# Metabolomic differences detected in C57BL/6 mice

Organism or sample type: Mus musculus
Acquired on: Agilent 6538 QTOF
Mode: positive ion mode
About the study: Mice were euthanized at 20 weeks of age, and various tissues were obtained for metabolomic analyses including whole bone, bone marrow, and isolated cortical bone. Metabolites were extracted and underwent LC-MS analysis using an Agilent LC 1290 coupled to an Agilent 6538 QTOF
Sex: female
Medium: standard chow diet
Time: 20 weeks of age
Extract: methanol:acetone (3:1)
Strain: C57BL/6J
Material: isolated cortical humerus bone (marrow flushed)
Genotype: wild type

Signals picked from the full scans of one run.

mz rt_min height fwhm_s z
371.045 5.47 3.2e3 10 -
771.633 5.47 3.0e3 8 -
359.084 5.47 2.9e3 12 -
762.963 5.47 2.3e3 8 -
308.114 5.47 2.1e3 16 -
375.062 5.47 1.6e3 10 -
236.969 5.47 1.6e3 14 -
221.946 5.47 1.4e3 15 -
369.038 5.47 1.4e3 10 -
213.154 5.50 3.3e3 15 -
770.445 5.50 2.7e3 8 2
101.068 5.50 2.5e3 15 -
545.279 5.50 1.8e3 10 -
349.059 5.50 1.8e3 10 -
204.083 5.50 1.7e3 31 -
320.905 5.50 1.5e3 12 -
258.952 5.50 1.5e3 18 -
181.939 5.50 1.5e3 16 -
161.000 5.50 1.5e3 12 -
120.907 5.52 8.3e3 38 -
238.965 5.52 2.0e3 14 -
318.908 5.52 1.7e3 16 -
142.082 5.52 1.5e3 15 -
135.102 5.52 1.5e3 20 -
490.321 5.54 4.7e3 10 -
162.123 5.54 4.6e3 90 -
275.193 5.54 3.5e3 11 -
262.946 5.54 3.3e3 8 -
260.948 5.54 3.2e3 12 -
500.283 5.54 2.9e3 7 -
494.357 5.54 2.8e3 11 -
600.349 5.54 2.4e3 11 -
510.289 5.54 2.3e3 14 -
208.117 5.54 1.4e3 10 -
320.071 5.54 1.4e3 7 -
488.306 5.56 7.1e3 11 -
486.287 5.56 5.3e3 11 1
452.306 5.56 4.5e3 8 -
764.520 5.56 1.9e3 25 -
794.561 5.59 1.6e3 15 -
361.269 5.61 6.0e3 12 -
469.772 5.61 4.3e3 10 2
937.486 5.61 4.2e3 10 1
688.339 5.61 3.7e3 14 1
963.574 5.61 2.8e3 7 1
546.254 5.61 2.7e3 12 -
552.302 5.61 2.5e3 15 -
387.283 5.61 2.0e3 12 -
110.912 5.61 1.8e3 29 -
944.591 5.61 1.5e3 5 1
921.518 5.63 9.2e3 10 1
564.242 5.63 7.6e3 11 1
480.742 5.63 5.0e3 11 -
483.790 5.63 3.8e3 11 -
508.272 5.63 3.7e3 15 1
525.269 5.63 3.6e3 16 -
838.542 5.63 2.6e3 15 -
618.178 5.63 2.2e3 12 -
916.560 5.63 1.6e3 10 -
235.163 5.65 9.5e3 20 1
339.284 5.65 4.5e3 11 1
586.228 5.65 4.3e3 12 1
1051.568 5.65 3.9e3 8 1
540.240 5.65 3.3e3 15 1
628.206 5.65 2.6e3 8 1
305.148 5.65 2.4e3 7 -
157.044 5.65 2.2e3 7 -
640.169 5.65 2.2e3 10 -
665.341 5.65 1.9e3 11 -
1029.577 5.65 1.8e3 7 -
341.299 5.68 9.0e3 12 1
1007.596 5.68 2.8e3 10 1
643.359 5.68 2.3e3 8 -
1027.565 5.68 2.1e3 7 1
209.978 5.68 2.0e3 16 -
664.336 5.68 1.7e3 10 -
594.187 5.68 1.7e3 10 -
1005.583 5.68 1.6e3 7 1
285.276 5.68 1.5e3 30 -
1221.976 5.68 1.4e3 41 -
1073.547 5.68 1.4e3 5 -
638.165 5.68 1.4e3 12 -
337.270 5.70 4.0e3 10 -
546.246 5.70 3.8e3 12 -
542.254 5.70 2.9e3 12 -
574.207 5.70 2.3e3 8 -
584.234 5.70 2.2e3 8 -
784.973 5.70 1.9e3 7 -
514.225 5.70 1.6e3 8 -
104.954 5.70 1.4e3 19 -
479.287 5.72 8.5e3 10 -
313.269 5.72 6.8e3 12 1
500.267 5.72 6.4e3 14 1
240.095 5.72 5.4e3 12 -
520.275 5.72 4.3e3 11 1
538.237 5.72 2.0e3 10 -
271.978 5.72 1.6e3 14 -
468.303 5.75 4.5e3 7 -
436.275 5.75 2.5e3 12 -
470.820 5.75 2.5e3 10 -
471.817 5.75 1.6e3 8 -
737.529 5.75 1.5e3 14 -
108.077 5.77 8.4e3 29 -
498.254 5.77 4.0e3 12 1
522.253 5.77 1.8e3 15 -
616.338 5.77 1.7e3 10 -
216.059 5.79 2.6e3 12 -
625.515 5.79 2.6e3 14 1
227.006 5.79 2.5e3 16 -
369.265 5.79 2.2e3 15 -
933.534 5.81 7.6e3 12 -
653.543 5.81 3.7e3 10 -
240.241 5.81 2.2e3 27 -
113.939 5.81 2.1e3 15 -
126.124 5.81 1.9e3 15 -
925.508 5.84 3.8e3 14 1
288.032 5.84 3.5e3 20 -
266.051 5.84 3.1e3 27 -
257.242 5.84 2.9e3 23 -
943.476 5.84 2.9e3 12 -
907.516 5.84 2.4e3 22 1
748.516 5.84 1.5e3 8 1
532.275 5.84 1.5e3 14 -
468.341 5.86 9.5e3 8 1
651.526 5.86 8.8e3 12 1
931.521 5.86 8.0e3 11 1
502.751 5.86 5.5e3 8 -
965.540 5.86 5.1e3 10 1
491.786 5.86 4.6e3 10 2
146.093 5.86 3.7e3 15 -
236.038 5.86 2.8e3 15 -
981.509 5.86 2.5e3 8 -
599.497 5.86 2.5e3 11 -
941.472 5.86 2.1e3 7 1
955.517 5.86 1.7e3 10 1
256.818 5.86 1.6e3 15 -
164.028 5.86 1.4e3 20 -
159.073 5.88 9.8e3 49 -
139.121 5.88 7.0e3 10 -
603.523 5.88 5.9e3 14 1
310.016 5.88 4.7e3 16 -
900.542 5.88 4.7e3 8 1
934.540 5.88 4.3e3 14 1
885.539 5.88 4.0e3 12 -
505.805 5.88 3.8e3 8 -
198.081 5.88 3.1e3 22 -
462.286 5.88 2.5e3 10 -
112.046 5.88 2.3e3 11 -
488.306 5.88 2.1e3 5 -
228.002 5.88 2.0e3 10 -
989.475 5.88 1.9e3 20 -
601.508 5.88 1.8e3 7 -
325.990 5.88 1.8e3 12 -
655.554 5.88 1.7e3 8 -
208.112 5.88 1.6e3 22 -
332.091 5.88 1.5e3 14 -
945.474 5.88 1.5e3 10 -
211.993 5.88 1.5e3 20 -
575.491 5.88 1.5e3 11 -
274.087 5.88 1.4e3 7 -
876.540 5.90 4.7e3 10 1
132.075 5.90 4.1e3 95 -
206.020 5.90 3.8e3 33 -
577.512 5.90 2.1e3 18 1
164.925 5.90 1.9e3 15 -
892.666 5.90 1.4e3 5 -
575.499 5.90 1.4e3 12 -
881.579 5.93 9.3e3 8 1
113.068 5.93 9.1e3 49 -
226.158 5.93 2.9e3 20 -
164.139 5.93 1.8e3 53 -
894.682 5.93 1.6e3 7 -
182.958 5.93 1.5e3 15 -
862.621 5.95 6.4e3 7 1
860.608 5.95 5.9e3 7 1
972.490 5.95 3.7e3 10 1
924.484 5.95 3.4e3 14 -
876.672 5.95 2.7e3 8 1
941.551 5.95 2.6e3 7 -
878.686 5.95 2.3e3 12 1
218.041 5.95 1.7e3 15 -
848.366 5.95 1.7e3 7 -
970.466 5.95 1.6e3 7 -
1032.447 5.95 1.5e3 7 -
550.326 5.95 1.4e3 12 -
914.525 5.97 9.6e3 8 1
872.547 5.97 9.5e3 8 1
868.515 5.97 5.0e3 7 1
870.538 5.97 4.0e3 16 -
926.492 5.97 3.9e3 18 -
444.756 5.97 3.9e3 11 -
930.495 5.97 3.5e3 10 -
928.485 5.97 3.5e3 7 1
445.762 5.97 3.1e3 8 2
449.146 5.97 3.0e3 11 -
256.261 5.97 2.7e3 11 -
984.439 5.97 1.9e3 11 -
954.411 5.97 1.7e3 12 -
982.432 5.97 1.6e3 11 -
968.459 5.97 1.6e3 7 -
